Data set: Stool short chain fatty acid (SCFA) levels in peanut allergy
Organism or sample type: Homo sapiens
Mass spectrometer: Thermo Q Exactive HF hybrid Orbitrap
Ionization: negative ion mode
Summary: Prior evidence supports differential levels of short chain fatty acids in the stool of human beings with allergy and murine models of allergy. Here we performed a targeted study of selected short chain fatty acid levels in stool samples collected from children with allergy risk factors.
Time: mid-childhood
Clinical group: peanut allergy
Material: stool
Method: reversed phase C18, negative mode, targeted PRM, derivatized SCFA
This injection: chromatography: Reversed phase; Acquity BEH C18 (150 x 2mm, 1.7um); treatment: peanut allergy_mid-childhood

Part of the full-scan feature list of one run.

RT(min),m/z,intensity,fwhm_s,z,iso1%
10.79,343.1854,8.8e3,5,-,-
10.79,326.1334,7.4e3,2,-,-
10.80,369.1200,8.1e3,2,-,-
10.80,180.8987,6.6e3,9,-,-
10.80,356.1980,6.3e3,2,-,-
10.80,483.3325,1.4e4,3,-,-
10.80,425.1251,8.1e3,2,-,-
10.80,287.1862,7.5e3,2,-,-
10.80,283.0855,7.2e3,12,-,-
10.80,342.9472,6.5e3,7,-,-
10.81,327.1440,2.0e4,4,-,-
10.81,187.8727,7.8e3,4,-,-
10.81,325.2874,2.4e4,2,-,-
10.81,174.9963,1.4e4,3,-,-
10.81,386.1104,7.9e3,2,-,-
10.81,430.8602,6.8e3,7,-,-
10.81,174.0010,6.6e3,8,-,-
10.82,381.1356,2.0e4,7,-,-
10.82,325.1114,8.3e3,16,-,-
10.82,320.8708,8.2e3,2,-,-
10.82,185.0810,7.9e3,10,-,-
10.82,277.9061,6.7e3,2,-,-
10.83,343.0792,1.7e4,3,-,-
10.83,170.8322,1.0e4,12,-,-
10.83,266.9474,9.1e3,3,-,-
10.83,377.1400,8.9e3,5,-,-
10.83,219.8448,8.3e3,3,-,-
10.83,286.9696,7.3e3,3,-,-
10.83,321.1527,7.1e3,8,-,-
10.83,218.9337,6.9e3,8,-,-
10.83,286.9080,6.5e3,7,-,-
10.83,339.1268,6.5e3,5,-,-
10.83,312.8358,6.5e3,5,-,-
10.83,168.8352,6.2e3,5,-,-
10.84,299.0628,1.6e4,2,-,-
10.84,272.0441,1.6e4,2,-,-
10.84,329.1600,1.5e4,5,-,-
10.84,216.8531,8.0e3,10,-,-
10.84,309.8563,6.8e3,3,-,-
10.84,194.9050,6.3e3,4,-,-
10.85,255.1209,1.0e4,4,-,-
10.85,409.1455,7.5e3,28,-,-
10.85,259.1911,6.8e3,2,-,-
10.85,159.1015,6.3e3,5,-,-
10.85,229.1803,8.3e3,2,-,-
10.85,219.9494,8.0e3,6,-,-
10.85,325.2909,1.6e4,6,-,-
10.85,239.1283,1.1e4,7,-,-
10.85,180.9290,8.9e3,11,-,-
10.85,210.0636,8.3e3,4,-,-
10.85,235.8612,7.7e3,6,-,-
10.85,394.8913,6.7e3,10,-,-
10.85,371.1238,6.4e3,3,-,-
10.85,196.9430,6.4e3,4,-,-
10.86,464.2762,9.5e3,2,-,-
10.86,351.1235,8.3e3,2,-,-
10.86,187.9409,6.5e3,9,-,-
10.86,399.1375,6.5e3,2,-,-
10.86,257.1755,1.1e4,4,-,-
10.86,203.0556,8.2e3,11,-,-
10.86,400.9089,6.7e3,19,-,-
10.86,358.2445,6.5e3,2,-,-
10.86,178.8144,6.3e3,3,-,-
10.87,341.1290,2.9e4,3,-,-
10.87,314.1104,1.6e4,3,-,-
10.87,383.1341,1.0e4,9,-,-
10.87,363.8690,7.3e3,3,-,-
10.87,424.1020,6.8e3,2,-,-
10.87,209.0118,6.6e3,2,-,-
10.87,271.1912,1.8e4,3,-,-
10.87,458.1600,6.7e3,2,-,-
10.88,408.1541,6.8e3,8,-,-
10.88,356.9236,7.4e3,6,-,-
10.89,162.9114,7.2e3,10,-,-
10.89,179.9017,6.8e3,6,-,-
10.89,297.2461,2.7e4,6,-,-
10.89,275.1146,9.5e3,2,-,-
10.89,343.1392,8.9e3,4,-,-
10.89,496.1015,8.9e3,4,-,-
10.89,396.1458,8.3e3,3,-,-
10.89,248.9091,8.2e3,2,-,-
10.90,385.1688,2.9e4,5,-,-
10.90,312.8357,6.7e3,3,-,-
10.90,271.1549,6.3e3,6,-,-
10.90,475.1380,7.2e3,7,-,-
10.90,475.1285,7.0e3,2,-,-
10.91,481.1453,1.9e4,3,-,-
10.91,333.1293,1.3e4,2,-,-
10.91,385.9385,6.6e3,3,-,-
10.91,257.1391,6.3e3,4,-,-
10.91,246.1635,6.5e3,2,-,-
10.91,153.8674,6.4e3,3,-,-
10.91,323.1498,6.4e3,2,-,-
10.92,432.8648,7.5e3,3,-,-
10.92,187.8726,6.4e3,3,-,-
10.92,473.1142,6.9e3,10,-,-
10.92,388.8910,6.6e3,6,-,-
10.92,485.0693,6.3e3,7,-,-
10.93,335.0517,2.3e4,4,1,19
10.93,333.1355,1.0e4,4,-,-
10.93,393.1413,7.5e3,6,-,-
10.94,287.1499,1.0e4,6,-,-
10.94,321.9035,6.7e3,4,-,-
10.94,255.1598,1.5e4,3,-,-
10.95,359.1709,3.1e4,3,1,20
10.95,342.9472,7.3e3,3,-,-
10.95,424.1022,7.3e3,4,-,-
10.95,300.1595,7.2e3,5,-,-
10.95,269.1545,8.0e3,4,-,-
10.96,242.0333,1.7e4,4,-,-
10.96,284.1713,8.8e3,3,-,-
10.98,432.0906,1.5e4,3,-,-
10.98,415.1005,7.1e3,2,-,-
